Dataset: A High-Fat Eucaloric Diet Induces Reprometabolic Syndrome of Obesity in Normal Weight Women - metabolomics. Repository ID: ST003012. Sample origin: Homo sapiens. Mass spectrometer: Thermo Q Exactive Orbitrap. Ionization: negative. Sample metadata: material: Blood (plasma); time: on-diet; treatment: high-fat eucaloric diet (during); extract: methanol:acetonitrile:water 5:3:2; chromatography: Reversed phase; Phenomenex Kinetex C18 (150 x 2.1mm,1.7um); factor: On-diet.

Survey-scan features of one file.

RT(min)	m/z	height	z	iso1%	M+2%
2.48	226.073	1.1e5	-	-	-
2.48	232.084	1.0e5	-	-	-
2.48	268.132	1.0e5	-	-	-
2.48	292.132	1.0e5	-	-	-
2.48	215.094	1.0e5	-	-	-
2.48	217.084	9.7e4	-	-	-
2.48	162.086	9.1e4	-	-	-
2.48	276.101	8.8e4	-	-	-
2.48	270.111	8.7e4	-	-	-
2.48	178.073	8.5e4	-	-	-
2.48	119.048	8.4e4	-	-	-
2.48	246.100	8.4e4	-	-	-
2.48	245.116	8.2e4	-	-	-
2.48	491.375	7.1e4	-	-	-
2.48	235.074	6.6e4	-	-	-
2.48	217.120	6.6e4	-	-	-
2.48	124.014	6.2e4	-	-	-
2.48	466.362	5.8e4	-	-	-
2.49	251.202	3.8e5	-	-	-
2.49	101.034	7.8e4	-	-	-
2.49	109.003	6.1e4	-	-	-
2.50	240.089	8.2e4	-	-	-
2.50	232.120	6.6e4	-	-	-
2.50	172.087	5.8e4	-	-	-
2.51	100.998	4.2e5	-	-	-
2.51	162.078	3.8e5	-	-	-
2.51	199.081	1.1e5	-	-	-
2.51	481.303	9.6e4	-	-	-
2.51	267.112	7.7e4	-	-	-
2.51	215.068	6.6e4	-	-	-
2.51	431.317	2.3e5	-	-	-
2.51	389.283	1.1e5	-	-	-
2.51	701.535	6.9e4	-	-	-
2.51	868.601	6.0e4	-	-	-
2.52	187.098	2.1e5	-	-	-
2.52	753.227	9.0e4	-	-	-
2.52	441.359	9.1e4	-	-	-
2.52	250.085	9.1e4	-	-	-
2.52	162.030	7.2e4	-	-	-
2.52	236.094	6.8e4	-	-	-
2.52	389.344	6.5e4	-	-	-
2.52	392.320	6.3e4	-	-	-
2.52	156.990	6.2e4	-	-	-
2.53	465.359	2.8e5	1	31	-
2.53	517.390	1.6e5	-	-	-
2.53	451.344	8.2e4	-	-	-
2.53	607.513	2.8e5	1	43	-
2.53	685.491	1.9e5	1	45	-
2.53	323.223	1.1e5	-	-	-
2.53	132.019	1.0e5	-	-	-
2.53	137.082	8.7e4	-	-	-
2.53	587.340	8.3e4	-	-	-
2.53	585.529	5.6e4	-	-	-
2.54	80.024	4.1e5	-	-	-
2.54	93.008	3.4e5	-	-	-
2.54	94.040	2.7e5	-	-	-
2.54	66.008	2.0e5	-	-	-
2.54	345.205	1.4e5	-	-	-
2.54	437.328	1.4e5	-	-	-
2.54	77.013	5.5e4	-	-	-
2.54	820.607	5.3e4	-	-	-
2.54	444.245	3.0e5	-	-	-
2.54	393.302	1.3e5	-	-	-
2.54	528.256	8.9e4	-	-	-
2.54	467.374	8.6e4	-	-	-
2.54	135.894	8.4e4	-	-	-
2.54	495.318	7.4e4	-	-	-
2.54	657.529	7.1e4	-	-	-
2.54	472.259	6.7e4	-	-	-
2.54	671.297	6.3e4	-	-	-
2.54	531.249	6.3e4	-	-	-
2.55	171.102	2.6e5	-	-	-
2.55	128.958	7.1e4	-	-	-
2.56	509.384	8.3e4	-	-	-
2.56	461.328	7.1e4	-	-	-
2.56	717.528	7.0e4	-	-	-
2.56	865.580	5.6e4	-	-	-
2.56	443.317	2.3e5	1	32	-
2.56	239.202	2.1e5	-	-	-
2.56	535.401	1.5e5	-	-	-
2.56	446.242	1.0e5	-	-	-
2.56	419.317	9.8e4	-	-	-
2.56	313.239	9.7e4	-	-	-
2.56	129.975	8.0e4	-	-	-
2.56	491.375	7.9e4	-	-	-
2.56	702.598	7.4e4	-	-	-
2.56	340.204	5.8e4	-	-	-
2.56	421.300	5.4e4	-	-	-
2.56	507.369	5.2e4	-	-	-
2.56	93.824	5.0e4	-	-	-
2.57	489.359	1.3e5	-	-	-
2.57	347.263	6.9e4	-	-	-
2.57	285.244	6.6e4	-	-	-
2.57	134.046	6.4e4	-	-	-
2.57	582.378	6.0e4	-	-	-
2.57	373.278	6.5e4	-	-	-
2.58	253.121	1.7e5	-	-	-
2.58	238.085	1.6e5	-	-	-
2.58	181.051	1.3e5	-	-	-
2.58	217.073	9.6e4	-	-	-
